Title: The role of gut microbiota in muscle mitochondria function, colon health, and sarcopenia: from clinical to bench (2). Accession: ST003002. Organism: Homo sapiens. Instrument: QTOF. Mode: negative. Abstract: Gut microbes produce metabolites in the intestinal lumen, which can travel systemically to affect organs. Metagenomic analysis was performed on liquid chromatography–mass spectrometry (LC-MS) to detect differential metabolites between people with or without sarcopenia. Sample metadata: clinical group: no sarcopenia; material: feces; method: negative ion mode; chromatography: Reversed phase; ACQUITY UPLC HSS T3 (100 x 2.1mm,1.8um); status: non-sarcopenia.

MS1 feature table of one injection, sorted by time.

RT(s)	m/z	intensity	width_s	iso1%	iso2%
51	154.051	3.8e2	2	-	-
51	99.009	3.8e2	4	-	-
51	126.056	3.7e2	3	-	-
51	288.074	3.6e2	2	-	-
51	139.041	3.6e2	3	-	-
51	99.046	3.3e2	3	-	-
52	185.047	8.1e2	5	-	-
52	98.025	4.6e2	2	-	-
52	190.019	3.5e2	2	-	-
52	285.108	1.0e3	4	-	-
52	180.067	6.4e2	8	-	-
53	330.871	6.1e2	6	-	-
53	283.077	5.5e2	7	-	-
53	955.969	3.1e2	7	-	-
53	201.025	1.2e3	3	-	-
53	194.940	1.2e3	9	-	-
53	178.960	7.6e2	5	-	-
53	236.948	7.0e2	5	-	-
53	267.073	7.0e2	5	-	-
53	254.958	6.7e2	5	-	-
53	292.913	6.1e2	4	-	-
53	276.939	5.7e2	3	-	-
53	148.044	5.5e2	6	-	-
53	108.021	5.0e2	6	-	-
53	173.012	4.0e2	4	-	-
54	219.977	6.1e2	13	-	-
54	291.989	5.8e2	12	-	-
54	178.973	5.5e2	13	-	-
54	274.903	5.1e2	7	-	-
54	314.897	4.4e2	4	-	-
54	162.940	3.0e2	2	-	-
54	186.077	8.7e2	8	-	-
54	311.087	5.3e2	4	-	-
54	312.860	4.2e2	4	-	-
55	198.916	5.8e2	14	-	-
55	122.025	1.0e3	6	-	-
55	181.947	5.3e2	13	-	-
55	450.826	3.4e2	4	-	-
56	352.855	3.6e2	3	-	-
56	314.901	3.2e2	4	-	-
56	78.035	6.9e2	5	-	-
56	98.974	4.4e2	18	-	-
56	336.881	3.0e2	3	-	-
57	269.922	6.4e2	12	-	-
58	130.088	1.0e3	4	-	-
58	247.856	4.3e2	11	-	-
58	130.944	3.7e2	8	-	-
59	82.954	3.0e2	3	-	-
59	129.056	2.5e2	4	-	-
59	159.030	2.9e2	4	-	-
60	189.957	1.2e3	11	-	-
60	165.913	3.2e2	8	-	-
60	354.069	6.5e2	3	-	-
60	158.018	3.3e2	3	-	-
60	217.073	2.7e2	4	-	-
61	201.025	2.7e2	5	-	-
62	393.892	3.6e2	18	-	-
62	151.897	3.2e2	4	-	-
62	78.918	2.8e2	5	-	-
63	336.882	3.3e2	4	-	-
64	1036.991	2.8e2	11	-	-
65	137.036	1.1e3	2	-	-
65	203.104	7.3e2	2	-	-
65	255.821	6.7e2	4	-	-
65	219.848	1.1e3	4	-	-
65	221.845	7.7e2	4	-	-
65	257.819	6.4e2	4	-	-
65	143.865	5.9e2	3	-	-
65	154.928	4.2e2	3	-	-
65	363.941	2.7e2	4	-	-
66	125.874	6.0e2	3	-	-
66	230.114	4.6e2	3	-	-
66	127.871	4.0e2	2	-	-
66	176.837	7.2e2	2	-	-
66	244.130	7.1e2	3	-	-
67	173.093	7.6e2	3	-	-
67	82.954	1.1e3	2	-	-
67	185.068	1.0e3	2	-	-
67	170.046	1.0e3	2	-	-
67	245.067	1.0e3	3	-	-
67	191.056	9.2e2	3	-	-
67	100.077	8.4e2	3	-	-
67	167.021	8.4e2	2	-	-
67	183.016	8.1e2	2	-	-
67	247.082	7.3e2	2	-	-
67	368.083	6.7e2	2	-	-
67	324.129	6.4e2	2	-	-
67	233.066	6.0e2	2	-	-
67	386.093	5.1e2	3	-	-
67	97.960	4.9e2	5	-	-
67	87.010	4.8e2	10	-	-
67	257.068	3.9e2	5	-	-
67	983.991	3.6e2	4	-	-
67	201.041	3.6e2	8	-	-
67	159.030	3.3e2	3	-	-
67	115.041	2.8e2	3	-	-
68	213.088	1.3e3	5	-	-
68	102.056	1.3e3	3	-	-
68	92.026	1.1e3	2	-	-
68	142.051	7.5e2	5	-	-
